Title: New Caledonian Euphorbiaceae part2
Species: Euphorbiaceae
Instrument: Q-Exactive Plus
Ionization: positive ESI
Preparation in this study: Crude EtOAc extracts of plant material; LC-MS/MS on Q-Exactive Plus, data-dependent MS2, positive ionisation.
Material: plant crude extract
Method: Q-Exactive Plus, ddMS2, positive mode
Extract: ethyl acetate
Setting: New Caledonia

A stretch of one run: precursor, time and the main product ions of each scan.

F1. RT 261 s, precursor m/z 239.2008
55.0550:5 57.0707:8 67.0549:5 69.0705:16 71.0498:8 81.0705:35 83.0861:16 93.0704:15 95.0860:67 97.1017:11 105.0703:14 107.0859:39 109.1015:52 110.1050:4 119.0859:22 121.1014:54 122.1051:6 123.1170:25 133.1013:28 135.1170:51 137.1326:14 139.1119:5 147.1169:40 149.1326:16 151.1479:10 161.1325:16 163.1483:16 177.1641:10 191.1796:100 192.1829:14 203.1796:42 204.1837:6 209.1905:6 221.1902:42 222.1940:5 239.2008:4

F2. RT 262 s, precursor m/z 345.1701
67.0549:7 81.0705:47 82.0738:5 95.0860:16 109.1015:5 123.1171:34 124.1204:7 161.0598:40 162.0631:8 167.1067:9 179.0704:100 180.0738:22 187.0754:8 191.0704:25 192.0737:6 205.0861:100 206.0894:27 209.0807:4 219.1017:17 220.1048:5 243.1016:9 257.1172:4 265.1221:4 281.1533:6 283.1330:6 285.1484:6 287.1638:8 288.1674:3 299.1642:30 300.1675:15 309.1487:4 327.1593:6 328.1627:3 345.1696:32

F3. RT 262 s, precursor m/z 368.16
81.0704:2 95.0861:2 105.0702:1 107.0859:1 109.1017:1 119.0860:1 121.1015:1 133.1012:2 135.1170:2 145.1012:2 147.1171:2 149.0234:1 159.1171:1 161.1328:1 368.1555:100

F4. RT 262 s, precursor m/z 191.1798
55.0550:14 56.9655:3 57.0707:7 61.0114:3 67.0550:7 69.0706:28 79.0548:6 81.0705:16 83.0861:29 91.0547:3 93.0704:30 95.0861:64 97.1017:21 105.0703:3 105.9634:8 107.0860:64 108.0891:4 109.1016:56 110.1053:4 119.0860:5 121.1016:88 122.1045:5 123.1171:11 135.1171:100 136.1205:8 145.1013:3 149.1327:23 150.9509:4 163.0276:4 163.0394:9 163.1483:4 173.1326:4 181.0501:7 191.1797:73

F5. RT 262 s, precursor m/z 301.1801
69.0705:3 163.0391:5 173.0600:3 181.0498:4 187.0756:26 187.1115:5 191.0704:45 192.0739:3 201.0912:6 201.1277:6 205.0861:100 206.0895:8 209.0807:5 219.1017:18 227.1067:5 231.1017:4 233.1173:8 245.1174:19 301.1798:7

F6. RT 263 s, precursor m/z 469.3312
81.0704:17 95.0858:36 107.0858:39 109.1016:27 119.0856:37 121.1013:60 123.1170:37 133.1012:31 135.0805:16 135.1168:34 145.1010:22 147.1170:27 157.1009:15 159.1167:27 161.1322:18 165.1275:17 171.1168:19 173.1324:29 175.1481:16 185.1329:23 187.1476:20 191.1432:16 201.1644:16 203.1433:27 227.1782:16 229.1221:25 243.1740:17 269.1896:100 270.1946:15 287.2007:49 305.2111:91 313.2161:17 405.3190:15 409.2681:17 433.3108:33 451.3220:29

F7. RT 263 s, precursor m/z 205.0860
55.0186:38 131.0856:9 141.0699:5 145.0648:8 159.0805:21 169.0646:13 177.0547:21 187.0754:100 188.0788:8 205.0860:37

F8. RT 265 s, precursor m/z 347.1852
81.0703:9 95.0860:12 107.0858:4 114.0915:10 121.1014:3 123.1171:4 161.0600:3 179.0702:5 180.0738:4 187.0744:9 191.0699:21 201.0905:3 203.1069:5 205.0859:100 206.0888:15 213.1271:9 219.1015:33 231.1016:9 233.1167:3 241.1229:16 241.1590:4 242.1260:4 245.1171:11 255.1739:13 261.1117:5 283.1692:30 284.1720:8 301.1794:21 302.1813:4 305.1752:27 329.1735:4

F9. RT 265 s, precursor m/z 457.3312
81.0705:71 93.0704:37 95.0495:55 95.0860:100 105.0703:38 107.0859:81 109.1014:76 119.0858:59 121.1012:79 123.1172:41 133.1013:76 135.1169:67 145.1014:52 147.1168:61 149.1326:35 159.1168:53 161.1324:51 163.1118:49 163.1485:29 171.1165:35 173.1325:68 175.1481:48 177.1282:34 185.1326:45 187.1483:64 189.1275:56 189.1638:36 191.1429:37 199.1487:29 201.1270:49 201.1644:45 203.1429:54 205.1588:79 409.3094:36 421.3103:62 439.3214:71

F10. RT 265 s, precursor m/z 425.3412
64.0912:33 69.0704:22 81.0704:56 93.0702:35 95.0859:100 105.0702:33 107.0858:72 109.1014:75 119.0857:56 121.1013:79 123.1170:38 131.0855:24 133.1012:71 135.1168:70 137.0597:38 137.1323:34 145.1010:40 147.1167:58 149.1324:39 157.1009:25 159.1169:52 161.1325:61 163.1480:32 171.1168:21 173.1324:41 175.1483:33 177.1633:19 185.1322:26 187.1481:44 189.1638:40 191.1795:34 199.1482:22 201.1633:26 203.1432:30 203.1794:21 205.1582:22

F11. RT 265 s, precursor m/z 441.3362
64.0637:44 69.0704:29 81.0704:59 93.0702:40 95.0497:33 95.0859:100 105.0702:35 107.0858:80 109.1015:67 119.0857:72 121.1013:94 123.1171:42 131.0856:28 133.1012:68 135.1169:68 137.0960:94 137.1326:25 145.1011:45 147.1168:60 149.1326:48 157.1005:25 159.1170:57 161.1324:66 163.1116:28 163.1480:36 171.1166:27 173.1326:54 175.1482:50 185.1321:33 187.1482:50 189.1641:52 191.1794:29 199.1479:39 201.1638:33 205.1590:43 441.3401:50

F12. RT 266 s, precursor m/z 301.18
69.0704:5 83.0860:4 95.0860:7 97.1014:3 109.1012:5 123.1169:3 147.0804:4 159.0806:4 163.0388:5 173.0596:3 173.0957:5 175.1115:8 181.0494:4 187.0753:26 187.1113:7 189.1275:5 191.0702:41 192.0742:3 201.0910:9 201.1275:12 205.0859:100 206.0890:9 209.0803:5 213.1273:7 215.1077:3 219.1016:20 227.1069:4 231.1020:5 233.1173:9 241.1221:6 241.1586:3 245.1171:19 255.1737:3 283.1689:5 283.2052:3 301.1794:10

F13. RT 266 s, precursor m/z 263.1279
159.0804:6 161.0601:4 163.0386:4 165.0546:9 171.0804:5 175.0757:4 175.1117:20 181.1012:5 183.0804:5 184.0880:5 185.0961:98 186.0995:11 187.0753:67 188.0787:7 199.1117:52 200.1153:6 203.1066:25 209.0960:54 210.0997:6 212.0831:12 227.1066:100 228.1098:13 231.1383:4 245.1169:9

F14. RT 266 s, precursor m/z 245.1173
63.9868:7 71.0498:3 83.0496:5 121.0647:5 135.0442:4 157.1012:3 158.0725:3 159.0804:11 161.0594:6 163.0397:4 165.0549:9 171.0804:10 171.1169:5 175.0757:4 175.1116:27 181.1012:11 183.0804:7 184.0882:9 185.0961:100 186.0995:12 187.0753:67 188.0786:7 189.0548:4 199.1117:63 200.1153:8 203.1065:22 209.0960:89 210.0994:11 212.0832:21 227.1066:93 228.1101:12 245.1169:13

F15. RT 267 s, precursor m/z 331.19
69.0706:10 95.0859:16 107.0858:7 109.1015:13 119.0860:6 121.1013:10 133.1013:17 135.0805:15 137.0958:10 139.0392:8 149.0961:7 165.0912:8 173.0599:6 175.0390:100 175.0750:9 176.0421:7 187.0758:7 189.0912:7 201.0910:13 203.1064:17 205.0860:12 211.1109:6 215.1066:8 217.0863:9 225.1270:8 229.1222:12 243.1021:7 243.1383:12 253.1204:7 271.1335:6 285.1845:22 289.1430:7 299.1643:13 313.1795:44 314.1837:7 331.1893:13

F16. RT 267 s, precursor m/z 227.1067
55.0186:10 57.0706:6 97.0651:3 121.0648:3 129.0698:2 143.0858:7 154.0940:4 157.1012:4 158.0727:4 166.0776:3 171.0804:15 171.1166:10 181.1012:13 183.0807:6 184.0881:14 185.0961:70 185.1317:2 186.0998:7 191.0855:3 199.1117:55 200.1154:6 209.0961:67 210.0994:8 212.0832:19 213.0865:3 227.1066:100

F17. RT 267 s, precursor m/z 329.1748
95.0860:7 99.0808:14 187.0754:24 191.0702:25 197.0599:5 199.0758:5 201.0912:7 205.0860:100 206.0895:7 211.0757:13 213.0911:4 213.1279:7 219.1015:19 227.1072:9 231.1019:6 233.1183:8 237.0910:7 241.1227:10 245.1173:14 253.1218:6 255.1741:5 279.1375:9 283.1696:10 297.1484:66 298.1528:8 301.1799:5 311.1632:7 329.1747:74

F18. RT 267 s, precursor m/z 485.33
64.0252:34 64.0290:46 81.0703:50 93.0704:32 95.0860:88 105.0702:41 107.0858:100 109.1015:82 119.0858:84 121.1013:98 123.1169:37 133.1012:70 135.1167:68 145.1012:55 147.1169:62 149.1323:41 157.1015:32 159.1170:73 161.1324:80 163.1480:55 171.1169:32 173.1325:73 175.1480:68 185.1325:45 187.1477:83 189.1634:57 191.1429:35 199.1483:42 201.1268:42 201.1638:60 205.1589:40 215.1430:35 403.3028:34 421.3100:53 439.3210:46 485.3330:40

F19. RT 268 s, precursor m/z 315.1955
55.0549:5 64.0971:11 69.0704:13 81.0703:5 83.0860:9 95.0858:8 109.1016:7 145.0646:10 159.0803:11 173.0597:25 173.0957:13 185.0965:6 187.0754:12 187.1119:5 191.0701:7 195.0803:5 197.0960:10 199.1117:7 201.0907:22 205.0857:22 209.0960:13 211.1114:17 213.0908:19 213.1264:6 215.1062:9 223.1115:20 227.1068:11 229.1221:100 230.1256:10 237.1279:8 241.1226:9 269.1895:8 279.1740:37 297.1841:43 298.1880:6 315.1952:33

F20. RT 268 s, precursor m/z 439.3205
69.0704:33 81.0703:56 83.0859:25 93.0701:36 95.0859:100 105.0701:35 107.0859:73 109.1014:74 119.0855:82 121.1014:81 123.1167:34 131.0852:31 133.1013:65 135.0802:22 135.1167:63 145.1013:51 147.1167:61 149.1323:35 157.1010:29 159.1167:69 161.1325:60 171.1167:34 173.1327:48 175.1481:54 185.1323:47 187.1479:57 189.1635:37 191.1432:27 199.1478:31 201.1271:24 201.1639:36 203.1428:58 213.1631:23 217.1588:30 421.3078:26 439.3218:54

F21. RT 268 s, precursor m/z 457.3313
64.0163:43 69.0704:32 81.0705:52 83.0860:33 93.0703:39 95.0859:100 107.0859:90 109.1014:86 119.0858:75 121.1015:88 123.1173:44 131.0856:29 133.1015:72 135.0807:29 135.1169:67 137.1326:30 145.1013:61 147.1169:63 149.1322:41 157.1009:31 159.1171:53 161.1323:55 163.1482:34 171.1169:33 173.1329:55 175.1481:55 185.1324:32 187.1482:50 189.1276:31 189.1637:36 191.1433:27 201.1644:34 203.1432:41 215.1436:33 217.1588:28 229.1588:41

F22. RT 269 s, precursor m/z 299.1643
55.0550:45 64.0193:5 81.0704:3 83.0861:57 95.0860:4 109.1016:4 147.0802:4 175.1119:6 187.0753:25 189.1271:5 191.1069:3 197.0963:3 199.0754:7 201.0911:8 201.1275:7 211.0753:40 211.1089:6 212.0795:4 213.1273:3 215.1068:4 217.0859:10 225.0914:7 229.0859:100 229.1231:3 230.0895:10 239.1070:4 239.1427:5 243.1014:14 257.1537:9 281.1537:16 281.1893:4 285.1848:4 299.1639:14

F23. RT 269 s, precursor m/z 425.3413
64.0960:14 67.0548:12 69.0705:24 81.0704:71 83.0859:12 85.0652:15 93.0703:17 95.0859:100 105.0701:20 107.0857:31 109.1015:43 119.0857:25 121.1013:33 123.1169:35 131.0856:17 133.1011:39 135.1168:30 137.1324:77 145.1012:23 147.1168:36 149.1323:23 159.1169:26 161.1323:30 163.1480:14 171.1168:11 173.1325:16 175.1481:24 185.1323:15 187.1481:17 189.1637:19 191.1793:16 199.1479:15 201.1638:12 203.1430:14 203.1794:12 217.1595:10

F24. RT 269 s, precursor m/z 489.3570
69.0705:24 81.0703:44 93.0702:28 95.0859:75 107.0858:60 109.1014:78 111.0807:22 119.0857:56 121.1013:86 123.1169:34 133.1013:47 135.1168:50 145.1012:31 147.1166:47 149.1324:27 159.1162:36 161.1325:39 163.1481:24 171.1166:25 173.1323:36 175.1480:42 177.1641:23 185.1324:20 187.1482:57 189.1634:38 199.1490:24 201.1638:32 203.1429:23 203.1796:34 215.1422:29 217.1588:28 347.2575:23 443.3516:100 444.3534:20 453.3336:21 471.3435:21

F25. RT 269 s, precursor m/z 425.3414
57.0706:12 67.0549:12 69.0705:23 81.0704:75 83.0860:11 85.0653:14 93.0703:15 95.0859:100 96.0893:10 105.0702:15 107.0859:30 109.1015:46 119.0857:26 121.1014:29 123.1170:38 131.0856:18 133.1013:33 135.1169:27 137.1325:81 138.1359:13 145.1011:16 147.1169:27 149.1325:20 157.1012:10 159.1168:21 161.1326:23 173.1326:14 175.1482:17 185.1326:12 187.1482:12 189.1638:14 191.1796:15 199.1484:11 201.1641:12 203.1432:9 203.1797:9

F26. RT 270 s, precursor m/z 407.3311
69.0705:28 81.0704:58 83.0497:32 93.0703:23 95.0860:100 105.0702:24 107.0859:48 109.1015:53 119.0857:54 121.1014:49 123.1170:39 131.0856:21 133.1012:44 135.0808:16 135.1170:41 137.1325:38 145.1012:43 147.1168:40 149.1326:30 157.1011:25 159.1168:51 161.1325:39 163.1480:20 171.1171:20 173.1326:37 175.1481:21 185.1326:34 187.1481:44 189.1643:30 191.1796:17 199.1486:32 201.1273:16 201.1636:33 203.1792:19 389.3209:18 407.3321:59

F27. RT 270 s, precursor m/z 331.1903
55.0549:9 69.0704:11 81.0704:9 83.0861:7 85.0653:49 95.0858:18 98.9844:8 101.0602:11 105.0702:6 107.0857:10 109.1013:10 111.1170:9 123.1171:19 133.1011:7 179.0703:21 187.0751:7 189.0909:6 201.0910:9 203.1064:6 205.0859:9 213.0913:7 215.1064:6 217.0859:28 225.0912:6 231.1019:7 231.1382:8 243.1015:29 243.1379:10 253.1216:7 255.1379:10 271.1328:8 285.1849:18 295.1692:7 313.1790:28 314.1826:7 331.1899:100

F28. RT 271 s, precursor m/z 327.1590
69.0705:2 81.0704:2 95.0858:4 98.9845:3 107.0859:3 121.1011:2 133.1012:2 145.0646:2 147.1168:2 159.0802:2 161.0596:13 173.0596:11 175.0755:3 185.0593:3 187.0752:6 197.0956:2 199.0751:4 201.0909:4 211.0756:3 213.0909:4 225.0909:10 227.1066:6 235.1482:3 239.1062:2 241.1220:3 253.1220:6 253.1585:4 263.1428:3 265.1220:2 266.1293:7 267.1351:2 281.1533:21 282.1573:3 299.1636:2 312.1357:2 327.1588:100

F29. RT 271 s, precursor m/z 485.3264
93.0702:7 95.0860:51 107.0859:8 109.1016:11 119.0858:20 121.1014:13 133.1012:13 135.1169:9 145.1013:6 147.1170:13 149.1327:5 159.1172:6 161.1327:10 171.1171:7 173.1326:28 175.1482:21 187.1481:25 189.1635:9 191.1434:8 197.1326:11 199.1481:8 205.1587:14 215.1431:35 217.1583:6 233.1537:27 269.1895:11 315.1959:6 373.0738:6 403.2995:17 421.3103:100 422.3136:21 439.3211:62 440.3254:16 449.3052:13 467.3161:34 468.3191:8

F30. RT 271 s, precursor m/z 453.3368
69.0706:23 81.0704:48 93.0704:38 95.0860:100 105.0704:46 107.0859:84 109.1016:89 119.0859:72 121.1014:85 123.1171:48 131.0857:35 133.1013:91 135.1170:60 145.1015:72 147.1169:62 149.1325:34 157.1013:31 159.1170:88 161.1326:59 163.1119:22 163.1482:29 171.1170:41 173.1327:74 175.1483:57 177.1640:22 185.1326:47 187.1481:64 189.1640:65 197.1329:24 199.1481:43 201.1279:25 201.1640:79 203.1798:29 213.1639:36 215.1792:32 219.1743:24

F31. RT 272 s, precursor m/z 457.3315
64.0371:16 69.0705:17 81.0704:62 93.0703:20 95.0496:29 95.0860:100 105.0703:14 107.0858:41 109.1014:62 119.0858:30 121.1014:45 123.1170:43 133.1013:31 135.1168:31 137.1326:74 145.1015:23 147.1167:25 149.1326:23 159.1168:29 161.1325:24 163.1478:13 171.1165:14 173.1324:20 175.1483:19 177.1273:15 185.1327:15 187.1475:19 189.1636:17 199.1480:19 201.1640:15 203.1427:18 203.1796:13 215.1433:16 373.0736:21 439.3221:16 457.3329:14

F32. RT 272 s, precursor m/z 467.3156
64.0012:17 81.0705:11 95.0859:35 107.0858:26 109.1014:27 119.0857:39 121.1014:27 123.1169:12 133.1013:36 135.1169:17 145.1013:19 147.1168:19 149.1327:15 159.1167:18 161.1326:18 171.1170:16 173.1326:47 175.1482:33 185.1325:14 187.1480:40 189.1638:18 191.1435:12 197.1324:16 199.1480:13 201.1637:11 203.1431:12 205.1587:13 215.1429:45 217.1585:15 233.1537:19 403.2994:32 421.3105:100 422.3148:18 439.3232:18 449.3065:20 467.3190:30

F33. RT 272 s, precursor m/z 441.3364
69.0704:37 81.0704:66 93.0704:42 95.0860:100 105.0704:38 107.0859:75 109.1016:83 119.0858:68 121.1016:91 123.1172:53 131.0859:33 133.1014:59 135.1170:79 145.1014:59 147.1170:72 149.1326:57 157.1016:28 159.1170:71 161.1324:82 163.1483:35 171.1167:34 173.1328:65 175.1481:59 177.1276:31 185.1325:43 187.1483:57 189.1637:41 191.1434:29 191.1796:31 199.1484:34 201.1645:39 203.1429:27 203.1796:22 205.1593:36 213.1639:22 215.1801:28

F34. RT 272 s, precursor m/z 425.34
55.0549:11 67.0549:16 69.0705:30 81.0705:69 83.0861:22 93.0704:25 95.0860:100 105.0701:23 107.0858:48 109.1014:56 119.0857:33 121.1014:53 123.1170:37 131.0858:18 133.1014:46 135.0808:11 135.1170:37 137.1326:55 145.1011:35 147.1170:42 149.1325:23 157.1016:14 159.1170:35 161.1325:35 163.1115:12 163.1483:18 173.1327:21 175.1484:21 185.1321:23 187.1485:28 189.1638:21 191.1799:14 199.1488:17 201.1647:17 203.1446:14 203.1793:11

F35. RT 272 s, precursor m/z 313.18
55.0550:19 69.0706:7 81.0704:5 83.0861:24 95.0857:6 107.0861:7 109.1015:10 121.1014:3 147.0802:8 158.0728:3 159.0802:5 173.0963:10 187.1116:4 189.0913:4 197.0967:8 199.0759:7 199.1119:6 211.1118:100 212.1150:10 213.0905:3 213.1266:4 225.0926:9 225.1279:8 227.1431:6 237.1281:4 239.1069:4 243.1016:69 244.1053:6 253.1224:5 253.1581:5 257.1169:18 267.1743:69 268.1772:11 285.1856:4 295.1689:17 313.1797:78

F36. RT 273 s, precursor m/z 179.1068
61.0113:3 81.0704:6 95.0859:11 105.0702:5 109.0651:6 123.0442:8 123.0805:11 123.1169:3 133.0648:5 133.1012:3 134.9561:6 137.0597:20 138.0680:3 150.0676:3 150.9511:3 151.0753:100 151.1106:4 152.0787:7 155.9746:5 157.0110:6 161.0961:4 174.9849:6 179.1065:44

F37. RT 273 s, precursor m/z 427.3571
69.0705:11 81.0704:21 93.0701:9 95.0859:35 97.0652:7 105.0703:8 107.0858:21 109.1014:25 119.0857:16 121.1013:27 123.1170:18 133.1012:17 135.1168:31 137.1325:12 145.1010:11 147.1169:16 149.1325:21 159.1167:13 161.1323:18 163.1117:7 163.1481:16 173.1327:11 175.1481:19 179.1430:13 187.1480:8 189.1636:14 191.1793:18 201.1638:10 203.1796:10 205.1587:100 206.1615:8 217.1584:7 219.1744:20 273.2209:8 409.3470:26 427.3570:55

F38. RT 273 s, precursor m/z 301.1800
81.0704:22 93.0703:14 95.0859:36 107.0860:11 109.1014:36 111.0806:8 119.0858:10 121.1014:11 123.1170:9 133.0648:17 133.1012:11 137.0961:11 145.0649:13 147.0803:38 147.1171:12 149.0597:72 159.0803:23 161.0959:11 163.0753:18 171.0804:19 173.0960:33 175.0751:10 185.0961:35 197.0958:9 199.1115:13 205.0858:9 213.1274:10 223.1118:9 227.1071:8 241.1581:15 255.2102:15 265.1588:11 283.1694:81 283.2046:13 284.1728:12 301.1797:100

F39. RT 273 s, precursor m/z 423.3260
69.0706:39 81.0704:68 93.0704:41 95.0859:100 105.0701:45 107.0859:84 109.1015:89 119.0857:60 121.1014:78 123.1169:37 131.0857:25 133.1013:85 135.1169:61 137.1326:42 145.1012:52 147.1169:52 149.1327:32 157.1009:34 159.1168:68 161.1325:50 163.1484:24 171.1167:30 173.1327:57 175.1482:49 185.1326:45 187.1483:68 189.1640:37 199.1482:41 201.1639:37 203.1431:34 205.1588:28 213.1634:27 217.1590:27 229.1600:22 405.3149:25 423.3263:33

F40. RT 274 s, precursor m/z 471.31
64.0573:55 81.0705:42 93.0704:33 95.0860:96 105.0703:35 107.0858:71 109.1015:78 119.0858:61 121.1015:100 123.1171:46 133.1014:71 135.1171:72 145.1015:44 147.1170:66 149.1328:44 159.1169:58 161.1326:56 163.1118:63 163.1486:31 173.1324:56 175.1485:47 177.1271:29 185.1328:38 187.1119:61 187.1480:57 189.1277:41 189.1644:49 199.1484:35 201.1265:30 201.1639:51 203.1425:27 205.1226:72 205.1589:93 219.1747:30 407.2932:68 425.3031:61
